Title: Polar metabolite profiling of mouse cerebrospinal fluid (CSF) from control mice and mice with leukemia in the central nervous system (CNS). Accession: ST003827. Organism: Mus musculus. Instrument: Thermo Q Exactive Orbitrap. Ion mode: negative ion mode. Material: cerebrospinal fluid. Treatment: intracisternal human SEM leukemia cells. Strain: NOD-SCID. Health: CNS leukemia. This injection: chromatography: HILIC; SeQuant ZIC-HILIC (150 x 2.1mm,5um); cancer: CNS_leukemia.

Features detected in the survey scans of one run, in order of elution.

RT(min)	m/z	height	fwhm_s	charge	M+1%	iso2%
8.75	218.030	1.2e6	6	-	-	-
8.75	318.036	1.1e6	5	-	-	-
8.75	249.025	9.1e5	6	-	-	-
8.75	363.056	8.4e5	8	-	-	-
8.75	425.075	8.3e5	6	-	-	-
8.75	434.076	8.1e5	5	-	-	-
8.75	364.070	7.7e5	6	-	-	-
8.75	309.071	7.3e5	6	-	-	-
8.75	378.050	7.3e5	5	-	-	-
8.75	387.058	7.2e5	11	-	-	-
8.75	359.062	7.0e5	13	-	-	-
8.75	273.073	6.7e5	6	-	-	-
8.75	236.078	6.6e5	8	-	-	-
8.75	345.047	6.5e5	8	-	-	-
8.75	424.100	6.4e5	5	-	-	-
8.75	263.089	5.9e5	5	-	-	-
8.75	307.989	5.5e5	5	-	-	-
8.77	316.036	1.7e6	6	-	-	-
8.77	406.068	4.9e6	7	-	-	-
8.77	160.025	4.0e6	21	-	-	-
8.77	147.021	3.9e6	14	-	-	-
8.77	145.001	3.8e6	10	-	-	-
8.77	145.026	3.5e6	6	-	-	-
8.77	145.029	3.1e6	11	-	-	-
8.77	353.073	2.5e6	29	1	5	-
8.77	389.054	2.5e6	7	-	-	-
8.77	381.068	2.4e6	8	-	-	-
8.77	319.068	2.1e6	11	-	-	-
8.77	479.085	2.1e6	6	1	11	-
8.77	288.041	1.9e6	5	-	-	-
8.77	333.064	1.8e6	13	1	6	-
8.77	72.993	1.2e6	13	-	-	-
8.77	382.072	1.2e6	3	-	-	-
8.77	495.080	1.2e6	13	-	-	-
8.77	118.015	1.1e6	11	-	-	-
8.77	145.254	1.1e6	11	-	-	-
8.77	408.083	1.1e6	8	-	-	-
8.77	391.069	9.8e5	5	-	-	-
8.77	320.063	9.5e5	11	-	-	-
8.77	250.057	9.3e5	5	-	-	-
8.77	377.054	9.2e5	5	-	-	-
8.77	392.064	8.1e5	6	-	-	-
8.77	429.033	7.6e5	5	-	-	-
8.77	409.068	6.8e5	5	-	-	-
8.77	388.058	6.3e5	5	-	-	-
8.77	293.069	6.2e5	3	-	-	-
8.77	339.058	6.2e5	5	-	-	-
8.77	463.055	6.2e5	5	-	-	-
8.77	381.086	5.7e5	5	-	-	-
8.77	290.088	5.7e5	6	-	-	-
8.77	391.054	5.6e5	5	-	-	-
8.77	277.944	5.5e5	5	-	-	-
8.77	377.000	5.4e5	5	-	-	-
8.77	349.058	5.1e5	6	-	-	-
8.77	457.044	5.1e5	5	-	-	-
8.77	405.085	4.8e5	3	-	-	-
8.79	299.022	8.3e5	6	-	-	-
8.80	240.065	1.6e6	14	-	-	-
8.80	245.039	1.2e6	5	-	-	-
8.80	305.015	1.2e6	5	-	-	-
8.80	369.047	1.1e6	6	-	-	-
8.80	222.992	1.0e6	8	-	-	-
8.80	423.060	9.1e5	13	-	-	-
8.80	344.031	9.1e5	8	-	-	-
8.80	290.041	7.2e5	9	-	-	-
8.80	449.075	6.4e5	8	-	-	-
8.80	407.085	6.4e5	3	-	-	-
8.80	501.129	6.1e5	3	-	-	-
8.80	410.083	6.0e5	5	-	-	-
8.80	405.048	5.3e5	5	-	-	-
8.82	345.028	3.8e6	9	-	-	-
8.82	434.063	2.3e6	7	-	-	-
8.83	181.994	4.5e6	13	-	-	-
8.83	427.074	4.1e6	9	-	-	-
8.83	118.051	3.4e6	19	-	-	-
8.83	145.003	3.2e6	13	-	-	-
8.83	145.045	1.8e6	10	-	-	-
8.83	145.039	1.5e6	10	-	-	-
8.83	182.995	1.4e6	8	-	-	-
8.83	393.038	1.3e6	8	-	-	-
8.83	390.049	1.3e6	10	-	-	-
8.83	395.084	1.1e6	10	-	-	-
8.83	477.070	9.8e5	5	-	-	-
8.83	523.076	8.3e5	5	-	-	-
8.83	438.079	8.0e5	5	-	-	-
8.83	306.084	5.1e5	5	-	-	-
8.85	355.052	1.6e6	12	-	-	-
8.85	485.079	1.3e6	10	-	-	-
8.85	112.988	9.9e5	8	-	-	-
8.85	420.059	9.4e5	5	-	-	-
8.85	378.049	8.0e5	5	-	-	-
8.85	485.037	7.0e5	5	-	-	-
8.85	428.077	6.2e5	8	-	-	-
8.85	421.063	5.8e5	5	-	-	-
8.85	226.018	5.5e5	5	-	-	-
8.88	384.051	5.2e6	7	1	19	-
8.88	214.997	3.8e6	14	-	-	-
8.88	220.046	2.8e6	11	-	-	-
8.88	154.993	2.3e6	24	-	-	-
8.88	193.024	2.2e6	11	-	-	-
8.88	188.057	1.8e6	8	-	-	-
8.88	163.074	1.7e6	10	-	-	-
8.88	333.028	1.4e6	10	-	-	-
8.88	134.865	1.3e6	11	-	-	-
8.88	172.025	1.3e6	27	-	-	-
8.88	431.064	9.9e5	6	-	-	-
8.88	307.056	9.5e5	13	-	-	-
8.88	166.039	9.2e5	6	-	-	-
8.88	289.029	6.3e5	6	-	-	-
8.88	371.062	5.9e5	5	-	-	-
8.88	447.059	5.7e5	5	-	-	-
8.90	412.074	5.7e5	8	-	-	-
8.91	135.025	2.7e6	8	-	-	-
8.91	361.023	2.5e6	5	-	-	-
8.91	378.037	2.4e6	4	-	-	-
8.91	319.048	1.8e6	8	-	-	-
8.91	216.993	1.6e6	8	-	-	-
8.91	350.042	1.5e6	10	-	-	-
8.91	515.089	1.5e6	10	1	6	-
8.91	429.090	1.4e6	10	-	-	-
8.91	500.126	1.2e6	10	-	-	-
8.91	235.010	1.2e6	10	-	-	-
8.91	188.020	1.1e6	11	-	-	-
8.91	322.047	1.1e6	8	-	-	-
8.91	403.053	9.3e5	31	-	-	-
8.91	439.074	7.1e5	11	-	-	-
8.91	360.026	7.0e5	5	-	-	-
8.91	322.087	6.6e5	5	-	-	-
8.91	226.997	6.1e5	5	-	-	-
8.91	349.023	6.0e5	8	-	-	-
8.91	363.094	5.8e5	29	-	-	-
8.91	368.062	5.6e5	5	-	-	-
8.91	448.021	5.6e5	5	-	-	-
8.91	290.089	5.5e5	5	-	-	-
8.91	381.038	4.9e5	3	-	-	-
8.91	287.030	4.9e5	5	-	-	-
8.92	323.043	3.5e6	6	-	-	-
8.92	423.090	2.5e6	7	-	-	-
8.92	402.014	6.4e5	8	-	-	-
8.93	371.047	6.2e6	10	1	12	-
8.93	409.080	3.6e6	10	-	-	-
8.93	196.025	3.1e6	10	-	-	-
8.93	130.062	2.5e6	11	-	-	-
8.93	283.023	1.2e6	13	-	-	-
8.93	160.842	1.1e6	8	-	-	-
8.93	309.103	1.1e6	10	-	-	-
8.93	294.083	1.1e6	11	-	-	-
8.93	380.037	9.0e5	10	-	-	-
8.93	180.023	8.0e5	11	-	-	-
8.93	238.065	7.9e5	6	-	-	-
8.93	405.084	6.7e5	6	-	-	-
8.93	232.047	6.2e5	5	-	-	-
8.93	228.052	5.4e5	8	-	-	-
8.93	327.048	5.1e5	5	-	-	-
8.93	376.089	5.1e5	10	-	-	-
8.93	91.700	4.8e5	14	-	-	-
8.95	353.037	3.0e6	9	1	12	-
8.96	168.013	4.0e6	11	-	-	-
8.96	197.022	2.7e6	22	-	-	-
8.96	155.000	2.2e6	14	-	-	-
8.96	275.041	2.2e6	24	-	-	-
8.96	343.052	1.3e6	13	-	-	-
8.96	232.066	1.1e6	8	-	-	-
8.96	128.007	8.5e5	13	-	-	-
8.96	104.007	7.5e5	8	-	-	-
8.96	321.064	7.3e5	6	-	-	-
8.96	393.080	7.3e5	8	-	-	-
8.96	235.065	7.1e5	5	-	-	-
8.96	403.089	6.8e5	16	-	-	-
8.96	279.072	6.7e5	8	-	-	-
8.96	424.094	6.6e5	8	1	19	-
8.96	271.057	6.2e5	10	-	-	-
8.96	250.057	6.1e5	5	-	-	-
8.96	536.044	5.9e5	5	-	-	-
8.96	394.082	5.8e5	6	-	-	-
8.96	239.020	5.6e5	6	-	-	-
8.96	258.062	5.3e5	5	-	-	-
8.96	522.976	4.9e5	6	-	-	-
8.96	306.083	4.9e5	11	-	-	-
8.98	334.076	5.6e6	21	1	17	-
8.98	255.992	2.3e6	9	-	-	-
8.98	341.037	1.5e6	16	-	-	-
8.98	237.062	5.9e6	19	-	-	-
8.98	357.068	5.0e6	8	-	-	-
8.98	263.041	2.6e6	26	1	15	-
8.98	197.808	2.4e6	13	-	-	-
8.98	135.025	2.3e6	13	-	-	-
8.98	195.811	2.3e6	8	-	-	-
8.98	439.149	1.7e6	9	1	23	-
8.98	359.048	1.6e6	14	-	-	-
8.98	199.805	1.4e6	6	-	-	-
8.98	155.012	1.3e6	11	-	-	-
8.98	397.111	1.1e6	4	-	-	-
8.98	276.073	9.7e5	13	-	-	-
8.98	325.998	9.6e5	10	-	-	-
8.98	326.045	9.4e5	10	-	-	-
8.98	410.084	8.9e5	8	-	-	-
8.98	227.020	8.6e5	6	-	-	-
8.98	387.079	8.4e5	6	-	-	-
8.98	586.993	7.2e5	13	-	-	-
8.98	211.025	6.7e5	13	-	-	-
8.98	282.039	6.6e5	11	-	-	-
8.98	144.006	6.3e5	8	-	-	-
8.98	346.071	6.2e5	5	-	-	-
8.98	417.068	5.5e5	17	-	-	-
8.98	355.069	5.2e5	5	-	-	-
8.98	260.993	5.1e5	5	-	-	-
8.98	353.019	5.0e5	8	-	-	-
8.98	290.052	4.9e5	5	-	-	-
9.00	369.085	4.4e6	14	1	17	-
9.00	331.073	3.2e6	19	1	15	-
9.01	287.041	3.9e6	13	-	-	-
9.01	343.042	3.7e6	12	-	-	-
9.01	327.058	2.9e6	9	-	-	-
9.01	165.031	2.9e6	13	-	-	-
9.01	339.096	2.2e6	13	-	-	-
9.01	164.983	1.9e6	8	-	-	-
9.01	165.053	1.9e6	10	-	-	-
9.01	368.089	1.2e6	11	-	-	-
9.01	233.030	1.1e6	13	-	-	-
9.01	223.046	1.1e6	19	-	-	-
9.01	163.014	1.0e6	13	-	-	-
9.01	232.046	8.8e5	5	-	-	-
9.01	273.073	7.8e5	7	-	-	-
9.01	535.097	7.4e5	8	-	-	-
9.01	251.041	6.5e5	3	-	-	-
9.01	273.062	5.9e5	6	-	-	-
9.01	356.037	5.7e5	5	-	-	-
9.01	358.071	5.6e5	8	-	-	-
9.01	275.093	5.2e5	10	-	-	-
9.01	339.108	5.2e5	6	-	-	-
9.01	374.074	4.9e5	8	-	-	-
9.01	344.008	4.8e5	13	-	-	-
9.03	345.068	4.3e6	10	-	-	-
9.03	373.045	3.1e6	8	1	14	-
9.03	339.058	1.7e6	11	-	-	-
9.03	369.014	1.3e6	11	-	-	-
9.04	262.057	3.0e6	14	-	-	-
9.04	355.035	2.8e6	7	-	-	-
9.04	329.073	2.5e6	11	-	-	-
9.04	165.097	2.4e6	10	-	-	-
9.04	391.089	1.5e6	14	-	-	-
9.04	249.025	1.5e6	14	-	-	-
9.04	88.012	1.2e6	19	-	-	-
9.04	347.063	1.2e6	21	-	-	-
9.04	233.067	1.2e6	16	-	-	-
9.04	82.954	1.1e6	22	-	-	-
9.04	355.059	1.1e6	11	-	-	-
9.04	419.084	9.4e5	19	-	-	-
9.04	361.078	9.1e5	8	-	-	-
9.04	155.018	8.2e5	19	-	-	-
9.04	135.072	8.0e5	21	-	-	-
9.04	313.067	7.5e5	8	-	-	-
9.04	295.067	7.0e5	16	-	-	-
9.04	451.022	6.5e5	10	-	-	-
9.04	185.046	6.3e5	11	-	-	-
9.04	84.770	6.2e5	10	-	-	-
9.04	148.994	5.4e5	6	-	-	-
9.04	349.041	5.2e5	11	-	-	-
9.04	344.046	4.9e5	10	-	-	-
9.06	343.033	6.6e5	12	-	-	-
9.06	222.999	1.4e6	10	-	-	-
9.06	408.084	1.2e6	3	-	-	-
9.06	215.056	1.2e6	13	-	-	-
9.06	192.052	1.1e6	22	-	-	-
9.06	246.062	8.9e5	14	-	-	-
9.06	168.048	7.6e5	6	-	-	-
9.06	321.064	7.6e5	5	-	-	-
9.06	396.025	7.6e5	10	-	-	-
9.06	189.041	7.3e5	6	-	-	-
9.06	236.078	6.9e5	14	-	-	-
9.06	365.073	6.6e5	10	-	-	-
9.06	295.056	5.8e5	6	-	-	-
9.06	519.104	5.0e5	3	-	-	-
9.06	412.099	4.9e5	13	-	-	-
9.09	165.035	5.5e6	6	-	-	-
9.09	88.040	4.1e6	8	-	-	-
9.09	155.000	2.9e6	8	-	-	-
9.09	84.009	2.3e6	41	-	-	-
9.09	162.041	1.2e6	52	-	-	-
9.09	187.025	8.0e5	11	-	-	-
9.09	219.034	7.2e5	13	-	-	-
9.09	527.044	6.7e5	8	-	-	-
9.09	222.062	6.5e5	7	-	-	-
9.09	338.099	6.2e5	11	-	-	-
9.09	468.089	5.8e5	11	-	-	-
9.09	523.112	5.6e5	13	-	-	-
9.09	261.073	5.5e5	6	-	-	-
9.09	321.093	5.4e5	10	-	-	-
9.09	351.056	5.2e5	11	-	-	-
9.09	267.072	5.1e5	5	-	-	-
9.11	466.089	7.6e5	13	-	-	-
9.12	321.083	5.9e6	11	1	14	-
9.12	438.094	4.2e6	9	-	-	-
9.12	143.035	3.6e6	32	-	-	-
9.12	367.070	3.2e6	10	-	-	-
9.12	351.094	2.9e6	11	-	-	-
9.12	411.096	2.7e6	10	-	-	-
9.12	428.030	2.6e6	12	-	-	-
9.12	352.094	2.4e6	11	-	-	-
9.12	193.035	2.3e6	17	-	-	-
9.12	393.068	2.0e6	19	-	-	-
9.12	289.057	1.7e6	16	-	-	-
9.12	377.073	1.3e6	22	-	-	-
9.12	309.916	1.3e6	12	-	-	-
9.12	221.030	1.2e6	7	-	-	-
9.12	497.096	1.1e6	17	1	15	-
9.12	453.070	1.1e6	10	-	-	-
9.12	184.025	1.0e6	32	-	-	-
9.12	376.061	1.0e6	21	-	-	-
9.12	451.091	9.9e5	10	-	-	-
9.12	90.028	9.9e5	21	-	-	-
9.12	380.065	9.7e5	8	-	-	-
9.12	118.999	8.6e5	19	-	-	-
9.12	181.014	8.5e5	13	-	-	-
9.12	263.022	8.5e5	11	-	-	-
9.12	483.117	8.1e5	6	-	-	-
9.12	421.080	7.8e5	16	-	-	-
9.12	170.046	7.3e5	56	-	-	-
9.12	381.105	6.8e5	14	-	-	-
9.12	334.059	6.7e5	13	-	-	-
9.12	457.084	6.5e5	17	-	-	-
9.12	366.073	6.5e5	8	-	-	-
9.12	245.078	6.3e5	12	-	-	-
9.12	284.042	6.2e5	14	-	-	-
9.12	539.106	5.9e5	6	-	-	-
9.12	553.122	5.7e5	8	-	-	-
9.12	469.102	5.4e5	8	-	-	-
9.12	425.074	5.0e5	5	-	-	-
9.12	421.099	4.9e5	5	-	-	-
9.14	291.072	3.3e6	16	-	-	-
9.14	381.085	2.1e6	9	-	-	-
9.14	364.069	7.4e5	13	-	-	-
9.14	375.058	6.1e6	25	-	-	-
9.14	161.046	4.0e6	17	-	-	-
9.14	467.086	3.9e6	14	-	-	-
9.14	142.015	3.0e6	36	-	-	-
9.14	377.054	2.2e6	6	-	-	-
9.14	385.042	1.7e6	11	-	-	-
9.14	303.036	1.5e6	39	-	-	-
9.14	293.069	1.3e6	14	-	-	-
9.14	280.068	1.1e6	15	-	-	-
9.14	453.106	1.0e6	10	-	-	-
9.14	127.040	1.0e6	21	-	-	-
9.14	322.047	1.0e6	11	-	-	-
9.14	407.084	1.0e6	21	-	-	-
9.14	328.068	9.9e5	20	-	-	-
9.14	95.014	9.5e5	11	-	-	-
9.14	383.064	9.2e5	13	-	-	-
9.14	339.036	9.0e5	10	-	-	-
9.14	391.052	8.8e5	30	-	-	-
9.14	325.059	8.2e5	13	-	-	-
9.14	169.062	8.0e5	11	-	-	-
9.14	216.051	7.9e5	22	-	-	-
9.14	269.015	7.6e5	17	-	-	-
9.14	391.069	6.9e5	16	-	-	-
9.14	198.041	6.4e5	11	-	-	-
9.14	397.080	6.3e5	16	-	-	-
9.14	323.079	6.2e5	14	-	-	-
9.14	281.031	6.0e5	11	-	-	-
9.14	447.078	5.6e5	6	-	-	-
9.14	437.095	4.8e5	5	-	-	-
9.14	324.047	4.8e5	10	-	-	-
9.17	153.031	2.7e6	87	-	-	-
9.17	257.982	1.6e6	5	-	-	-
9.17	367.033	1.4e6	19	-	-	-
9.17	163.061	9.2e5	64	-	-	-
9.17	260.041	7.6e5	12	-	-	-
9.17	253.057	5.9e5	16	-	-	-
9.17	509.096	5.5e5	21	-	-	-
9.17	433.099	5.4e5	10	-	-	-
9.17	261.025	5.2e5	8	-	-	-
9.17	406.100	4.9e5	5	-	-	-
9.19	418.068	1.9e6	11	-	-	-
9.19	363.057	6.2e5	21	-	-	-
9.20	159.030	5.2e6	24	-	-	-
9.20	125.024	4.7e6	60	-	-	-
9.20	155.000	4.0e6	6	-	-	-
9.20	437.075	2.0e6	13	1	21	-
9.20	141.019	2.0e6	84	-	-	-
9.20	131.035	1.5e6	29	-	-	-
9.20	207.051	1.2e6	21	-	-	-
9.20	158.046	1.1e6	35	-	-	-
9.20	308.052	9.4e5	12	-	-	-
9.20	154.051	8.7e5	65	-	-	-
9.20	125.007	7.1e5	10	-	-	-
9.20	94.030	6.2e5	16	-	-	-
9.20	437.058	5.7e5	10	-	-	-
9.20	184.010	5.6e5	6	-	-	-
9.20	267.061	5.1e5	11	-	-	-
9.20	395.047	4.9e5	10	-	-	-
9.22	282.062	8.8e5	13	-	-	-
9.22	371.084	5.5e5	6	-	-	-
9.22	379.070	3.4e6	8	1	13	-
9.22	465.070	3.0e6	12	-	-	-
9.22	357.047	2.4e6	17	-	-	-
9.22	389.054	1.7e6	11	-	-	-
9.22	160.062	1.7e6	60	-	-	-
9.22	266.088	1.4e6	26	-	-	-
9.22	407.064	1.3e6	12	-	-	-
